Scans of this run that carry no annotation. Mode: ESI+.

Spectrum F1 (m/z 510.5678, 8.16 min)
91.061 (33)
168.083 (33)
179.070 (46)
180.071 (42)
181.052 (92)
182.126 (39)
184.071 (43)
197.080 (91)
198.082 (39)
218.114 (32)
254.158 (48)
266.137 (36)
287.324 (33)
335.154 (43)
448.270 (36)
492.545 (42)
507.301 (59)
508.302 (100)

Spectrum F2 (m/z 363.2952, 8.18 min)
97.105 (20)
109.066 (19)
119.085 (21)
122.980 (22)
123.082 (55)
123.128 (21)
173.147 (25)
179.143 (100)
183.072 (23)
183.121 (26)
193.161 (22)
247.160 (26)
276.219 (20)
299.190 (27)
300.193 (20)
303.277 (21)
307.221 (47)
361.235 (19)

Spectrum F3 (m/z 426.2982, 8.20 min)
105.071 (46)
109.104 (46)
125.061 (56)
143.032 (38)
157.011 (39)
162.089 (40)
169.049 (63)
191.188 (40)
197.083 (68)
211.087 (40)
259.232 (37)
269.205 (37)
281.171 (38)
315.138 (41)
326.222 (40)
393.240 (100)
397.317 (39)
426.299 (39)

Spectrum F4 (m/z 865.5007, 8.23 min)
143.110 (5)
201.967 (4)
211.093 (4)
253.179 (4)
376.235 (5)
421.260 (7)
423.275 (4)
465.011 (4)
465.343 (4)
489.321 (4)
491.247 (4)
511.559 (4)
549.236 (4)
553.256 (100)
554.258 (39)
555.265 (11)
555.321 (4)
558.439 (4)

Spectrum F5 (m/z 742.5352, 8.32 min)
137.932 (8)
180.066 (8)
183.099 (9)
206.163 (9)
233.086 (8)
269.166 (8)
313.211 (9)
319.164 (9)
325.061 (8)
364.040 (11)
384.222 (8)
395.283 (9)
427.249 (9)
430.293 (100)
431.295 (41)
432.297 (12)
433.344 (9)
639.203 (8)

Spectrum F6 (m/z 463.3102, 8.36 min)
140.992 (100)
149.134 (55)
197.022 (43)
206.166 (45)
234.147 (56)
275.267 (46)
294.312 (48)
326.836 (48)
336.269 (49)
337.270 (48)
351.181 (88)
352.176 (70)
373.340 (45)
377.207 (54)
407.178 (45)
443.345 (58)
461.205 (55)
461.346 (60)

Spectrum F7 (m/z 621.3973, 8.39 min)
127.041 (56)
140.081 (54)
254.101 (75)
298.227 (74)
303.281 (53)
311.266 (50)
335.228 (64)
354.226 (72)
362.704 (53)
391.273 (77)
510.582 (57)
561.341 (73)
563.355 (73)
564.358 (74)
618.337 (75)
618.396 (65)
619.383 (89)
619.421 (100)

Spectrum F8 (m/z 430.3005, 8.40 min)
100.043 (9)
107.099 (11)
110.102 (9)
132.068 (8)
167.070 (8)
227.108 (8)
257.760 (9)
267.051 (8)
279.224 (10)
295.204 (13)
304.165 (9)
318.168 (48)
319.170 (30)
320.178 (25)
331.190 (8)
427.337 (45)
428.345 (100)
430.295 (100)

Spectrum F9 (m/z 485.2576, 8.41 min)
107.101 (40)
170.993 (39)
195.132 (38)
219.052 (42)
236.131 (64)
237.115 (36)
313.145 (85)
313.204 (55)
315.167 (54)
331.158 (39)
347.139 (64)
348.150 (100)
350.136 (36)
359.799 (37)
423.385 (36)
467.813 (36)
482.530 (42)
483.540 (46)

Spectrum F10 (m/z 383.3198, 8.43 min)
109.103 (34)
137.131 (50)
139.148 (27)
167.137 (29)
195.029 (34)
200.073 (33)
200.155 (34)
207.204 (34)
208.185 (31)
255.117 (29)
271.132 (27)
281.240 (28)
295.142 (29)
295.196 (61)
313.203 (100)
331.215 (41)
360.203 (29)
381.811 (28)

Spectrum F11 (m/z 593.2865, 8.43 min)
244.130 (21)
262.148 (20)
263.126 (18)
280.151 (31)
281.140 (32)
282.143 (16)
295.196 (46)
296.203 (18)
313.208 (28)
314.210 (16)
322.172 (16)
331.220 (22)
363.254 (21)
430.290 (30)
480.236 (17)
531.334 (35)
590.365 (38)
591.352 (100)

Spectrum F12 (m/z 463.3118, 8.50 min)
149.096 (13)
163.076 (10)
190.123 (21)
191.109 (12)
192.108 (11)
232.131 (13)
239.054 (17)
247.177 (10)
250.146 (18)
251.144 (15)
306.206 (25)
333.163 (11)
351.178 (100)
352.187 (23)
443.362 (11)
444.356 (10)
460.348 (12)
461.360 (13)

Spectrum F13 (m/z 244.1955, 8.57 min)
91.059 (31)
95.083 (40)
105.002 (38)
110.104 (33)
119.020 (26)
119.086 (100)
123.040 (50)
127.079 (33)
135.053 (27)
137.131 (38)
143.086 (36)
165.070 (30)
170.156 (41)
198.124 (36)
205.061 (36)
209.091 (32)
225.100 (28)
236.061 (31)

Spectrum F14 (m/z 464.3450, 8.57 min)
109.102 (19)
113.062 (15)
149.098 (33)
173.099 (16)
180.181 (15)
190.122 (38)
191.106 (34)
232.140 (23)
250.144 (100)
251.140 (21)
265.180 (16)
278.138 (28)
295.334 (17)
296.147 (19)
297.149 (14)
306.208 (81)
307.209 (20)
352.212 (20)

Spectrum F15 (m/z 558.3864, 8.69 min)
139.075 (29)
195.174 (30)
201.065 (30)
298.221 (29)
318.134 (28)
334.128 (30)
337.197 (41)
338.745 (28)
371.015 (30)
429.336 (28)
446.252 (100)
447.258 (39)
473.352 (39)
478.306 (31)
499.303 (31)
501.413 (29)
555.400 (36)
556.390 (44)

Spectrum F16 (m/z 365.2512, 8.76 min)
108.090 (47)
109.102 (36)
125.135 (50)
149.024 (100)
163.084 (47)
179.140 (79)
191.105 (53)
223.088 (41)
229.089 (39)
241.838 (40)
251.118 (36)
256.265 (72)
303.259 (37)
336.079 (39)
347.217 (39)
363.165 (36)
363.223 (53)
363.265 (39)

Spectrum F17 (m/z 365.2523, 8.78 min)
105.073 (24)
114.091 (23)
121.098 (26)
122.072 (26)
140.069 (27)
149.022 (100)
149.134 (36)
155.076 (28)
169.109 (39)
177.124 (23)
223.094 (23)
233.088 (23)
238.243 (31)
254.072 (22)
256.266 (51)
279.147 (27)
295.203 (23)
304.160 (26)

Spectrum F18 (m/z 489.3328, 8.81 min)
51.040 (20)
158.960 (29)
185.112 (37)
263.149 (21)
264.125 (19)
265.082 (100)
267.124 (19)
281.136 (19)
315.158 (26)
358.298 (19)
377.198 (60)
377.230 (39)
378.199 (23)
414.322 (21)
417.214 (32)
486.392 (44)
487.380 (57)
487.428 (23)

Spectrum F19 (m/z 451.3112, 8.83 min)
95.093 (59)
161.947 (42)
191.182 (45)
197.086 (40)
221.110 (66)
225.112 (39)
227.057 (49)
233.164 (45)
249.107 (41)
249.141 (56)
249.163 (41)
278.207 (44)
310.277 (45)
337.161 (78)
339.174 (100)
389.259 (39)
432.252 (42)
449.286 (79)

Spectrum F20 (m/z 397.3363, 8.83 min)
107.090 (55)
109.104 (52)
124.081 (46)
132.097 (50)
137.133 (100)
139.116 (48)
142.984 (62)
178.156 (46)
187.014 (47)
198.138 (46)
206.063 (51)
211.142 (48)
235.123 (46)
243.140 (52)
281.223 (48)
321.204 (46)
353.215 (52)
395.204 (47)

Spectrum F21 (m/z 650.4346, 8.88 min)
183.065 (17)
207.067 (14)
223.095 (17)
283.121 (15)
284.152 (14)
336.220 (17)
396.281 (14)
398.275 (14)
456.299 (27)
489.316 (14)
568.422 (35)
569.425 (30)
570.432 (14)
590.401 (100)
591.407 (61)
592.413 (15)
647.453 (13)
647.503 (13)

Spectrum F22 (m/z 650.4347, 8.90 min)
85.891 (27)
157.058 (28)
227.955 (27)
241.149 (28)
245.183 (27)
283.174 (48)
332.296 (27)
335.185 (32)
372.726 (27)
378.729 (27)
478.274 (33)
568.423 (39)
569.411 (33)
570.425 (36)
590.402 (85)
591.406 (86)
648.415 (43)
650.427 (100)

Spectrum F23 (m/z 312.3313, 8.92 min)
107.089 (74)
109.101 (76)
110.115 (74)
111.115 (90)
122.059 (100)
127.039 (88)
131.093 (88)
174.988 (90)
177.013 (74)
204.079 (73)
211.111 (82)
213.122 (98)
228.135 (80)
238.258 (82)
239.264 (67)
241.969 (67)
271.073 (74)
277.219 (78)

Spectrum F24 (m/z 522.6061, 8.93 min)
107.058 (8)
123.079 (9)
147.083 (9)
173.083 (9)
179.071 (7)
185.138 (8)
207.069 (8)
220.100 (8)
228.078 (10)
238.117 (8)
264.124 (17)
280.809 (8)
332.133 (8)
354.342 (8)
482.374 (9)
520.332 (8)
520.396 (12)
522.599 (100)

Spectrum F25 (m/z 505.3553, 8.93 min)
122.094 (26)
151.073 (26)
203.105 (26)
230.126 (33)
237.102 (25)
274.218 (30)
277.166 (26)
279.164 (30)
326.204 (26)
391.206 (72)
393.227 (32)
394.224 (27)
445.345 (29)
445.379 (26)
463.358 (34)
464.351 (25)
503.335 (100)
503.421 (36)

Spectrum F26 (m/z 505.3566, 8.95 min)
109.106 (20)
177.124 (19)
224.107 (20)
321.037 (22)
333.156 (20)
375.217 (21)
391.207 (39)
392.209 (23)
393.225 (39)
415.388 (20)
443.356 (19)
459.379 (31)
484.266 (20)
485.348 (19)
502.406 (28)
503.168 (23)
503.335 (100)
503.408 (34)

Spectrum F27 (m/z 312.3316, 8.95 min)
109.098 (60)
116.106 (54)
126.974 (39)
149.132 (49)
155.092 (47)
159.110 (46)
161.130 (60)
161.980 (51)
164.064 (43)
172.083 (46)
184.976 (40)
193.116 (41)
222.121 (54)
231.181 (52)
256.295 (61)
267.191 (39)
276.037 (40)
310.302 (100)

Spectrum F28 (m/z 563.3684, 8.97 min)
123.121 (54)
135.081 (83)
177.096 (73)
181.085 (67)
197.081 (82)
198.079 (67)
239.090 (100)
263.188 (50)
391.211 (67)
447.386 (67)
451.224 (78)
503.335 (94)
504.367 (62)
505.333 (52)
560.424 (51)
561.320 (81)
561.378 (59)
561.445 (54)

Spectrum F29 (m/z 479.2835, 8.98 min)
104.104 (25)
109.102 (33)
129.054 (16)
149.066 (18)
149.100 (18)
181.082 (17)
205.075 (17)
226.250 (38)
254.285 (100)
255.289 (18)
258.282 (40)
287.323 (21)
309.166 (16)
408.458 (17)
419.286 (16)
464.519 (58)
477.276 (31)
477.315 (22)

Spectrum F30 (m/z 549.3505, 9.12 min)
165.052 (20)
183.066 (27)
204.136 (17)
222.111 (36)
227.095 (20)
234.113 (39)
276.128 (20)
277.139 (23)
293.173 (100)
294.172 (41)
377.189 (18)
478.319 (26)
479.343 (17)
489.323 (31)
492.542 (28)
546.376 (54)
547.377 (31)
549.342 (37)

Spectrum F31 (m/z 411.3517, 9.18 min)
91.055 (52)
99.997 (46)
133.096 (45)
136.052 (47)
158.153 (46)
189.014 (78)
189.094 (43)
193.202 (44)
202.125 (43)
203.142 (42)
211.058 (44)
223.142 (42)
231.139 (43)
283.115 (46)
287.296 (45)
301.142 (100)
343.217 (42)
409.341 (42)

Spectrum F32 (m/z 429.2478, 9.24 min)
109.100 (31)
136.119 (31)
165.085 (31)
169.094 (31)
185.019 (39)
204.982 (100)
216.037 (33)
220.980 (32)
222.994 (43)
274.139 (40)
292.124 (31)
302.155 (31)
303.187 (33)
317.105 (37)
335.111 (34)
371.244 (36)
381.414 (36)
391.281 (93)

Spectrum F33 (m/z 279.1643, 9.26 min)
93.005 (34)
112.002 (39)
121.032 (44)
135.118 (18)
149.024 (100)
150.008 (23)
150.029 (64)
160.988 (69)
167.032 (48)
167.078 (19)
168.024 (41)
181.050 (21)
205.116 (30)
206.009 (35)
212.014 (30)
222.118 (38)
244.887 (30)
263.179 (40)

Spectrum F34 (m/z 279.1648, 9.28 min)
121.029 (21)
122.068 (10)
145.007 (8)
149.024 (100)
149.083 (4)
150.028 (17)
160.987 (10)
162.084 (6)
168.034 (9)
169.982 (8)
170.047 (4)
193.972 (9)
215.019 (8)
222.991 (7)
223.118 (7)
224.101 (7)
224.126 (12)
241.007 (10)

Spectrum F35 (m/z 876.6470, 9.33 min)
234.115 (11)
254.137 (10)
482.532 (13)
483.538 (11)
486.355 (100)
487.358 (34)
488.359 (11)
491.333 (9)
510.560 (22)
511.567 (12)
536.574 (30)
537.578 (20)
538.591 (11)
539.591 (12)
573.390 (8)
872.607 (8)
873.615 (8)
874.570 (8)

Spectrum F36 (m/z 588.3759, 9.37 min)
133.092 (53)
191.183 (49)
204.851 (68)
219.100 (52)
237.104 (53)
249.146 (95)
250.173 (52)
251.087 (53)
266.141 (51)
293.177 (73)
293.204 (53)
317.281 (47)
319.185 (100)
359.258 (48)
459.359 (49)
485.362 (47)
491.361 (68)
585.451 (52)

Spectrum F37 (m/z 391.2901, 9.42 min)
111.121 (17)
116.053 (15)
131.011 (14)
131.043 (14)
149.024 (99)
161.057 (15)
166.128 (15)
209.071 (16)
248.244 (15)
263.088 (15)
279.194 (16)
303.232 (15)
359.199 (20)
362.340 (19)
363.345 (26)
372.315 (15)
389.248 (100)
389.290 (19)

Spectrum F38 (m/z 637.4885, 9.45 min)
157.103 (19)
223.144 (75)
224.148 (29)
226.953 (27)
251.144 (28)
269.150 (57)
335.196 (21)
353.208 (100)
381.272 (88)
423.286 (42)
424.291 (28)
441.290 (32)
465.329 (91)
466.333 (27)
522.300 (22)
553.427 (22)
577.452 (52)
578.463 (42)

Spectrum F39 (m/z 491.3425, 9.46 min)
163.150 (49)
210.186 (39)
215.018 (34)
221.110 (37)
240.929 (35)
247.244 (39)
302.214 (37)
376.217 (33)
379.207 (100)
380.219 (43)
425.353 (42)
488.368 (39)
488.417 (48)
489.288 (54)
489.316 (44)
489.398 (62)
489.505 (51)
489.824 (34)

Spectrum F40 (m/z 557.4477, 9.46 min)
146.102 (20)
158.965 (18)
167.029 (17)
191.111 (18)
195.140 (20)
197.080 (18)
221.040 (21)
237.111 (100)
284.293 (38)
285.295 (48)
298.327 (18)
299.221 (17)
335.295 (18)
344.228 (18)
383.204 (17)
449.251 (21)
555.429 (28)
555.471 (18)

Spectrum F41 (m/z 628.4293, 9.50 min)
193.081 (16)
240.188 (17)
266.096 (34)
279.121 (20)
291.203 (16)
322.165 (100)
342.271 (16)
358.238 (16)
406.235 (19)
461.256 (16)
472.413 (18)
531.502 (16)
542.395 (17)
624.289 (17)
625.176 (18)
626.478 (22)
626.538 (20)
628.423 (94)

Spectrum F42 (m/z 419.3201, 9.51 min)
116.053 (47)
121.063 (44)
134.097 (36)
147.119 (41)
149.024 (100)
150.022 (67)
169.013 (48)
180.004 (39)
263.169 (36)
275.102 (37)
290.161 (37)
293.140 (37)
328.183 (48)
333.225 (36)
359.208 (45)
399.281 (55)
417.251 (76)
417.302 (69)

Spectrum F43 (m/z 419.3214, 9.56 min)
123.112 (18)
127.144 (11)
131.086 (10)
149.023 (100)
150.030 (15)
171.061 (11)
227.921 (11)
281.166 (14)
293.134 (10)
305.172 (11)
323.180 (11)
333.120 (10)
334.239 (11)
349.187 (10)
350.184 (10)
371.198 (10)
386.985 (11)
417.373 (29)

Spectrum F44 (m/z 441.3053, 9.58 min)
113.058 (7)
137.086 (7)
161.135 (7)
171.004 (16)
212.097 (6)
309.173 (6)
315.158 (14)
324.327 (13)
352.316 (11)
359.406 (6)
371.164 (6)
372.219 (7)
393.361 (6)
415.842 (7)
438.501 (100)
439.210 (7)
439.504 (64)
441.300 (54)

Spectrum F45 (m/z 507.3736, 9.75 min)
137.061 (16)
179.068 (18)
248.196 (15)
249.119 (16)
250.147 (16)
254.285 (31)
258.276 (24)
269.303 (20)
279.117 (16)
282.312 (67)
393.231 (62)
393.282 (15)
394.230 (38)
395.233 (29)
418.378 (16)
441.296 (31)
492.554 (45)
505.344 (100)

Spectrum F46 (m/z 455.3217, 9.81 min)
110.104 (16)
123.037 (26)
123.117 (15)
149.141 (16)
171.002 (36)
177.161 (16)
253.042 (17)
275.171 (19)
293.135 (20)
315.156 (25)
329.170 (29)
347.222 (19)
363.147 (16)
370.980 (16)
412.323 (16)
452.519 (85)
453.359 (31)
453.522 (100)

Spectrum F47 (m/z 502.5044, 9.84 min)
91.057 (29)
123.077 (31)
135.127 (28)
169.041 (27)
184.889 (27)
243.096 (28)
260.133 (38)
261.138 (27)
296.299 (30)
359.218 (27)
372.254 (42)
372.342 (28)
390.263 (100)
391.272 (61)
403.314 (36)
417.362 (27)
443.358 (60)
500.520 (32)

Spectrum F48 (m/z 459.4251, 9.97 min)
109.027 (44)
149.098 (55)
158.975 (52)
165.101 (52)
169.042 (45)
226.970 (45)
249.107 (75)
319.214 (57)
324.165 (49)
325.209 (53)
335.296 (53)
361.693 (45)
389.248 (100)
401.388 (48)
431.202 (47)
457.290 (76)
457.343 (71)
457.410 (85)

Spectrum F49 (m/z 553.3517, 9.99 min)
110.108 (7)
183.105 (6)
185.114 (8)
254.286 (9)
259.171 (6)
440.230 (7)
441.217 (15)
442.213 (8)
492.553 (11)
497.278 (100)
498.283 (54)
499.290 (12)
520.588 (10)
550.625 (10)
551.359 (39)
551.434 (7)
551.633 (12)
553.350 (12)

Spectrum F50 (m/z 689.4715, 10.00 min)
123.040 (30)
209.131 (24)
226.951 (30)
309.133 (35)
325.165 (31)
355.073 (23)
380.758 (24)
519.249 (33)
577.339 (31)
685.425 (29)
685.461 (42)
686.360 (25)
686.458 (100)
686.513 (23)
687.328 (26)
687.396 (26)
687.480 (51)
687.556 (71)

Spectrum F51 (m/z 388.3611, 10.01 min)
107.080 (58)
137.131 (55)
149.024 (100)
150.025 (68)
163.084 (49)
192.075 (54)
207.093 (64)
219.881 (68)
221.122 (68)
224.068 (49)
228.141 (50)
258.137 (53)
289.165 (51)
297.160 (51)
307.182 (50)
353.193 (51)
368.240 (54)
381.138 (53)

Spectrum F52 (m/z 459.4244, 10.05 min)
165.057 (13)
177.090 (15)
183.175 (24)
202.134 (14)
205.116 (13)
220.094 (13)
257.233 (17)
277.137 (23)
280.726 (13)
321.241 (14)
376.324 (20)
389.235 (15)
391.273 (13)
401.002 (13)
443.350 (13)
457.340 (23)
457.414 (14)
459.419 (100)

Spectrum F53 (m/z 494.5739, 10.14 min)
125.061 (4)
158.964 (6)
164.148 (4)
193.084 (4)
221.113 (4)
242.285 (4)
251.118 (4)
256.304 (4)
270.320 (10)
311.101 (4)
328.263 (4)
336.196 (5)
433.507 (4)
454.754 (4)
455.229 (4)
455.302 (6)
492.383 (4)
492.550 (100)

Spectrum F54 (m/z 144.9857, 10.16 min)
75.936 (27)
103.049 (31)
103.955 (100)
105.047 (34)
115.054 (24)
121.967 (27)
122.971 (29)
123.962 (31)
131.054 (31)
131.964 (56)
132.070 (37)
132.961 (12)
133.964 (32)

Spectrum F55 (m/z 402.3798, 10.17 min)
99.040 (12)
103.057 (11)
105.070 (12)
117.057 (18)
132.080 (33)
133.084 (14)
133.100 (12)
150.092 (100)
151.109 (11)
246.841 (15)
249.066 (11)
259.122 (14)
263.133 (12)
289.148 (11)
332.219 (12)
345.233 (12)
345.296 (12)
400.439 (14)

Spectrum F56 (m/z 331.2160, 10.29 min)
96.091 (85)
97.093 (62)
109.102 (81)
121.104 (100)
123.042 (85)
125.063 (91)
140.105 (92)
169.101 (100)
173.115 (89)
175.080 (87)
194.002 (66)
200.042 (60)
206.091 (38)
233.073 (57)
245.205 (68)
249.022 (43)
261.145 (57)
316.187 (49)

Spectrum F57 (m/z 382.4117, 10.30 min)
125.066 (38)
130.137 (40)
151.114 (37)
158.155 (100)
158.178 (34)
177.111 (32)
179.183 (37)
186.185 (34)
186.984 (33)
211.099 (34)
211.206 (36)
232.120 (33)
235.129 (34)
237.110 (32)
251.036 (40)
265.116 (40)
380.132 (34)
380.342 (33)

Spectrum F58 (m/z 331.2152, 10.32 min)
109.066 (100)
109.106 (70)
119.085 (67)
191.857 (74)
195.102 (86)
205.121 (60)
231.124 (68)
240.262 (72)
243.050 (65)
245.124 (86)
273.125 (67)
273.161 (82)
275.134 (72)
276.133 (63)
311.220 (63)
313.200 (93)
315.176 (68)
318.204 (75)

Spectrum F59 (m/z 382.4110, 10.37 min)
121.101 (3)
123.137 (4)
125.099 (3)
130.119 (3)
140.146 (6)
147.179 (3)
156.005 (3)
157.860 (4)
158.155 (100)
159.156 (15)
164.084 (4)
172.172 (5)
175.961 (4)
186.190 (3)
212.115 (3)
246.010 (3)
274.175 (3)
294.312 (3)

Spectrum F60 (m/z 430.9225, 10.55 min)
90.979 (50)
132.989 (27)
158.964 (100)
173.021 (24)
193.094 (29)
201.998 (22)
226.951 (53)
234.074 (34)
275.086 (26)
307.786 (22)
344.192 (26)
363.220 (25)
365.245 (22)
367.248 (33)
372.227 (26)
383.239 (22)
429.309 (44)
429.406 (27)

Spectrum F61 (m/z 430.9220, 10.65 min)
97.065 (13)
158.964 (62)
159.968 (13)
172.110 (12)
184.884 (12)
209.085 (13)
226.951 (100)
228.959 (20)
231.015 (14)
249.113 (13)
292.992 (12)
329.230 (13)
361.235 (12)
375.213 (13)
385.260 (13)
425.513 (13)
429.304 (15)
429.333 (13)

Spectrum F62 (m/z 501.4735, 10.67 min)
115.128 (20)
158.964 (100)
191.149 (26)
193.089 (22)
217.109 (35)
226.950 (42)
282.319 (21)
291.229 (40)
317.019 (24)
346.255 (21)
385.229 (25)
413.354 (21)
433.356 (21)
446.376 (21)
453.024 (21)
457.281 (44)
498.583 (28)
499.430 (45)

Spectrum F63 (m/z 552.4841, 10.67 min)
109.104 (27)
121.098 (28)
125.026 (31)
127.115 (28)
216.920 (40)
233.198 (30)
254.286 (67)
267.103 (30)
268.300 (39)
305.217 (36)
349.209 (27)
361.294 (28)
367.938 (31)
372.177 (27)
381.301 (30)
494.560 (32)
516.449 (27)
550.627 (100)

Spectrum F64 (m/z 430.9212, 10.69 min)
95.101 (22)
110.065 (24)
148.125 (23)
158.964 (100)
161.016 (33)
175.035 (24)
191.072 (25)
191.149 (25)
249.097 (22)
309.275 (25)
343.284 (24)
345.274 (23)
361.239 (35)
364.229 (25)
385.213 (24)
429.226 (33)
429.295 (52)
429.367 (27)

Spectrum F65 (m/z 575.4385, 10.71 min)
125.131 (47)
133.104 (41)
169.125 (32)
225.186 (44)
226.956 (34)
235.173 (35)
253.180 (70)
271.194 (49)
463.129 (32)
463.301 (100)
464.307 (53)
465.327 (39)
515.437 (52)
517.426 (45)
518.433 (33)
572.414 (36)
573.421 (79)
573.483 (99)

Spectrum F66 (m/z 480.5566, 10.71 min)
94.065 (9)
139.152 (7)
140.070 (8)
155.072 (8)
165.093 (8)
205.193 (7)
230.244 (8)
254.282 (11)
256.260 (12)
256.305 (9)
271.286 (8)
321.165 (8)
327.157 (8)
338.375 (7)
464.277 (8)
477.307 (8)
478.327 (15)
480.550 (100)

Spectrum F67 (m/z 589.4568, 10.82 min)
138.137 (14)
149.061 (14)
349.276 (11)
418.245 (12)
474.312 (100)
475.319 (67)
475.398 (16)
476.320 (21)
490.428 (12)
494.817 (12)
529.457 (14)
530.380 (24)
531.374 (32)
531.432 (12)
533.400 (12)
538.181 (13)
587.431 (44)
587.505 (21)

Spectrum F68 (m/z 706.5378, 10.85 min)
123.101 (73)
124.093 (73)
137.059 (85)
151.124 (83)
180.108 (85)
223.091 (75)
286.305 (67)
289.119 (75)
316.191 (68)
379.194 (87)
386.237 (87)
423.196 (75)
521.323 (72)
546.542 (75)
595.401 (100)
597.389 (68)
703.442 (83)
704.500 (87)

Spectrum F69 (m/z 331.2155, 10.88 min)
91.929 (3)
131.120 (12)
185.129 (16)
193.080 (18)
205.112 (8)
240.262 (20)
258.129 (19)
273.173 (16)
297.059 (6)
301.165 (11)
326.767 (15)
329.196 (23)
331.211 (100)

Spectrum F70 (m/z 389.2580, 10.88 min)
121.097 (71)
152.111 (68)
165.125 (86)
229.019 (71)
234.881 (69)
263.210 (68)
275.147 (95)
279.160 (69)
285.154 (69)
287.143 (83)
291.151 (86)
299.172 (88)
331.211 (100)
333.202 (68)
345.195 (73)
345.243 (78)
387.233 (100)
387.304 (75)

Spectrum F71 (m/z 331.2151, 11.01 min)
109.106 (16)
110.106 (22)
121.103 (19)
123.088 (15)
137.134 (23)
139.164 (16)
159.120 (17)
161.105 (16)
205.076 (24)
217.110 (23)
229.119 (22)
241.266 (16)
245.212 (21)
268.262 (19)
273.165 (18)
309.069 (22)
329.195 (16)
331.210 (100)

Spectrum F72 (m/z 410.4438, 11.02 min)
107.084 (15)
109.025 (15)
109.102 (17)
126.130 (18)
137.057 (18)
140.144 (19)
148.113 (17)
158.153 (100)
159.156 (15)
165.049 (16)
181.081 (21)
183.059 (16)
203.145 (16)
207.222 (21)
210.221 (16)
223.092 (16)
231.118 (18)
273.102 (18)

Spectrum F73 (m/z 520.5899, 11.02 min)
107.121 (38)
125.021 (40)
158.972 (44)
165.085 (38)
179.108 (38)
249.118 (52)
251.126 (40)
268.299 (100)
279.128 (43)
286.020 (38)
287.155 (43)
417.187 (43)
421.213 (57)
481.244 (83)
517.430 (39)
517.538 (60)
518.331 (50)
518.850 (43)

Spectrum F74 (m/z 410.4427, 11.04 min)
98.109 (25)
108.090 (24)
119.087 (31)
120.988 (23)
158.156 (100)
159.158 (23)
164.013 (25)
197.078 (26)
201.127 (25)
231.208 (28)
253.150 (24)
256.100 (24)
256.260 (27)
274.168 (24)
282.308 (30)
305.155 (27)
309.110 (22)
341.141 (23)

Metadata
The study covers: Acropora, Porites
Mass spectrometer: maXis
Study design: Coral holobionts on remote reef islands were sampled along transects across the interface with competing algae or other corals. Samples A to E run from coral, through the interaction zone, into the competitor. The study tests how self versus non-self interactions change the coral metabolome.
Setting: Vostok island
Extract: 70% methanol
Material: coral or algae tissue disc
Transect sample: A
Method: maXis qTOF positive mode
Dataset: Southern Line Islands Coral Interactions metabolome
